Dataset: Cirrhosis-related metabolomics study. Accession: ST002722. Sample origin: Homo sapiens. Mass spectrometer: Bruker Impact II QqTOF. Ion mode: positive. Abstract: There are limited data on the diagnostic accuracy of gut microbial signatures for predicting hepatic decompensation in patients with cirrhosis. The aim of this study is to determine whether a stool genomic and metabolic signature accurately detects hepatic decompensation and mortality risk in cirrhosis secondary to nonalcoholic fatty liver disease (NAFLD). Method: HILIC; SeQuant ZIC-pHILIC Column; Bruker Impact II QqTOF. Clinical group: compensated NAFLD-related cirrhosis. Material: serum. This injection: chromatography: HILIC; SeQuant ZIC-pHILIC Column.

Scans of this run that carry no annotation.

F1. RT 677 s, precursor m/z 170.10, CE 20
ion at 83.06, 18; ion at 96.07, 17; ion at 109.08, 25; ion at 124.09, 100; ion at 170.10, 11

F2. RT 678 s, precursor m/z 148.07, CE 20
ion at 84.05, 100; ion at 130.06, 42

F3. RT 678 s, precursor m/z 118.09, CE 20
ion at 118.09, 100

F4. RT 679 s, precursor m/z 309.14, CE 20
ion at 84.05, 28; ion at 97.03, 65; ion at 130.06, 65; ion at 208.07, 43; ion at 225.10, 48; ion at 273.12, 100; ion at 291.12, 70; ion at 309.14, 49

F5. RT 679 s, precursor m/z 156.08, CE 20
ion at 98.98, 62; ion at 110.08, 100

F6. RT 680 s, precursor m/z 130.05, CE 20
ion at 84.05, 100

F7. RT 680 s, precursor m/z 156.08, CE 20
ion at 98.98, 100; ion at 110.08, 87

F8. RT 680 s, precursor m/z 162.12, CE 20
ion at 162.12, 100

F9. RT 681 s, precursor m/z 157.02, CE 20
ion at 98.98, 100; ion at 110.08, 71

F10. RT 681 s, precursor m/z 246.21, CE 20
ion at 88.08, 30; ion at 246.21, 100

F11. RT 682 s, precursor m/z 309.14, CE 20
ion at 97.03, 54; ion at 130.06, 91; ion at 208.07, 49; ion at 225.09, 51; ion at 273.11, 100; ion at 291.13, 71; ion at 309.14, 74

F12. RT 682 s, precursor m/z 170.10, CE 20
ion at 83.06, 16; ion at 96.07, 22; ion at 109.08, 18; ion at 124.09, 100; ion at 170.10, 12

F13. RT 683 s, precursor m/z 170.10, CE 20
ion at 83.06, 21; ion at 96.07, 20; ion at 97.08, 9; ion at 109.08, 16; ion at 124.09, 100; ion at 170.10, 20

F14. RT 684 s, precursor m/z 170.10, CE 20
ion at 83.06, 21; ion at 95.07, 10; ion at 96.07, 25; ion at 109.08, 17; ion at 124.09, 100; ion at 170.10, 16

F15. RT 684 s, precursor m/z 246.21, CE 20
ion at 81.07, 26; ion at 228.20, 29; ion at 246.21, 100

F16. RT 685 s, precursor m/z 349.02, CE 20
ion at 305.03, 33; ion at 313.04, 37; ion at 349.02, 100

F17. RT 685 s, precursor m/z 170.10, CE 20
ion at 83.06, 20; ion at 96.07, 26; ion at 97.08, 13; ion at 109.08, 21; ion at 124.09, 100; ion at 170.10, 19

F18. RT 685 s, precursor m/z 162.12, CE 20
ion at 162.12, 100

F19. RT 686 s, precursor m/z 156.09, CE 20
ion at 98.98, 55; ion at 110.08, 100

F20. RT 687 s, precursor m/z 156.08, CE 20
ion at 83.06, 30; ion at 98.98, 54; ion at 110.08, 100

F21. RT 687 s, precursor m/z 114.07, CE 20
ion at 70.07, 100

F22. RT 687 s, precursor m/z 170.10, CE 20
ion at 83.06, 18; ion at 95.07, 8; ion at 96.07, 26; ion at 97.08, 11; ion at 109.08, 22; ion at 124.09, 100; ion at 170.10, 16

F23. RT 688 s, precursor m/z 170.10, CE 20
ion at 83.07, 11; ion at 96.07, 34; ion at 97.08, 16; ion at 109.08, 12; ion at 124.09, 100; ion at 170.10, 21

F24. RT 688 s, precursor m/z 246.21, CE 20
ion at 88.08, 32; ion at 246.21, 100

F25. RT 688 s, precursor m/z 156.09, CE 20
ion at 83.07, 31; ion at 98.98, 55; ion at 110.08, 100

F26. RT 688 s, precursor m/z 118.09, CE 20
ion at 72.08, 39; ion at 118.09, 100

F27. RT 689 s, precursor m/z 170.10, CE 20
ion at 83.06, 15; ion at 96.07, 29; ion at 97.08, 10; ion at 109.08, 22; ion at 124.09, 100; ion at 170.10, 31

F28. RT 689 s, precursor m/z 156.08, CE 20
ion at 83.06, 36; ion at 98.98, 31; ion at 110.08, 100; ion at 156.08, 18

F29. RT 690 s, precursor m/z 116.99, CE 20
ion at 70.07, 100

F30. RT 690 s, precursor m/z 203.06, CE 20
ion at 85.03, 85; ion at 101.01, 72; ion at 119.02, 100

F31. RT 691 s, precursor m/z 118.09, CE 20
ion at 118.09, 100

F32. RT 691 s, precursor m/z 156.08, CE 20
ion at 83.07, 27; ion at 98.98, 25; ion at 110.08, 100; ion at 116.99, 16

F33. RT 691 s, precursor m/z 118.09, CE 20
ion at 118.09, 100

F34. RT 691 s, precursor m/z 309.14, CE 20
ion at 97.03, 79; ion at 130.06, 67; ion at 225.09, 50; ion at 273.11, 100; ion at 291.13, 68; ion at 309.14, 38

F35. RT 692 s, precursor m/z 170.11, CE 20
ion at 83.07, 14; ion at 96.07, 27; ion at 97.08, 11; ion at 109.08, 22; ion at 124.09, 100; ion at 170.10, 16

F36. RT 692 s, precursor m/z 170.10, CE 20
ion at 83.06, 19; ion at 96.07, 33; ion at 97.08, 13; ion at 109.08, 16; ion at 124.09, 100; ion at 125.08, 9; ion at 170.10, 22

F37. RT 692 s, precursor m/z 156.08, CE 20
ion at 83.06, 18; ion at 98.98, 29; ion at 110.08, 100

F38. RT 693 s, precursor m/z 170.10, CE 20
ion at 83.06, 15; ion at 96.07, 31; ion at 97.08, 12; ion at 109.08, 20; ion at 124.09, 100; ion at 170.10, 16

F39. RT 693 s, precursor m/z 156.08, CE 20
ion at 83.06, 20; ion at 98.98, 20; ion at 110.08, 100

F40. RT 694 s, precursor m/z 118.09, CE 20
ion at 118.09, 100

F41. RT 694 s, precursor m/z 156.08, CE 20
ion at 83.07, 27; ion at 93.05, 12; ion at 95.06, 12; ion at 98.98, 18; ion at 110.08, 100

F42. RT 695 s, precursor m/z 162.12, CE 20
ion at 162.12, 100

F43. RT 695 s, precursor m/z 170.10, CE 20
ion at 83.07, 12; ion at 96.07, 24; ion at 109.08, 19; ion at 124.09, 100; ion at 125.10, 9; ion at 170.10, 19

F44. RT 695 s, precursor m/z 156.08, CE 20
ion at 82.06, 9; ion at 83.06, 14; ion at 93.05, 9; ion at 98.98, 20; ion at 110.08, 100; ion at 156.08, 9

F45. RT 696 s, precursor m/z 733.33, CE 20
ion at 733.33, 100

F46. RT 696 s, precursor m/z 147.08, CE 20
ion at 84.05, 100; ion at 130.06, 26

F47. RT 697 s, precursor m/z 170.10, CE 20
ion at 83.06, 18; ion at 96.07, 36; ion at 97.08, 14; ion at 109.08, 23; ion at 124.09, 100; ion at 170.10, 19

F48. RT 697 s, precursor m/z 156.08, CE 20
ion at 82.06, 12; ion at 83.06, 15; ion at 93.05, 11; ion at 95.07, 10; ion at 98.98, 20; ion at 110.08, 100; ion at 156.08, 14

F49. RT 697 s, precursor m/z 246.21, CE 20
ion at 228.20, 20; ion at 246.21, 100

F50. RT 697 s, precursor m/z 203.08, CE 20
ion at 119.02, 100

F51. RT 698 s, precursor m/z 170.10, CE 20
ion at 83.06, 16; ion at 95.06, 10; ion at 96.07, 27; ion at 97.08, 10; ion at 109.08, 25; ion at 124.09, 100; ion at 125.10, 11; ion at 170.10, 21

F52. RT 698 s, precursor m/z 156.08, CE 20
ion at 82.06, 13; ion at 83.06, 24; ion at 93.05, 15; ion at 98.98, 20; ion at 110.08, 100; ion at 116.99, 9; ion at 156.08, 13

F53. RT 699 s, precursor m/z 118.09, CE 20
ion at 118.09, 100

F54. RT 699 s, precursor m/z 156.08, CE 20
ion at 82.06, 15; ion at 83.06, 25; ion at 93.05, 15; ion at 95.06, 9; ion at 98.98, 12; ion at 110.08, 100; ion at 156.08, 11

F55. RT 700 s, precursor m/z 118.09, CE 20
ion at 118.09, 100

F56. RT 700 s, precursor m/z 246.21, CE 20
ion at 246.21, 100

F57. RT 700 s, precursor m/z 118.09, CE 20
ion at 118.09, 100

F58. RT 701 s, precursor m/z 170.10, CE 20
ion at 83.06, 16; ion at 96.07, 45; ion at 97.08, 14; ion at 109.08, 23; ion at 124.09, 100; ion at 125.10, 12; ion at 170.10, 26

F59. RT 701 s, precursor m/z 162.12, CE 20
ion at 162.12, 100

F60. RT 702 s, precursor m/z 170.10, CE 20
ion at 83.06, 24; ion at 95.06, 12; ion at 96.07, 38; ion at 109.08, 26; ion at 124.09, 100; ion at 170.10, 21
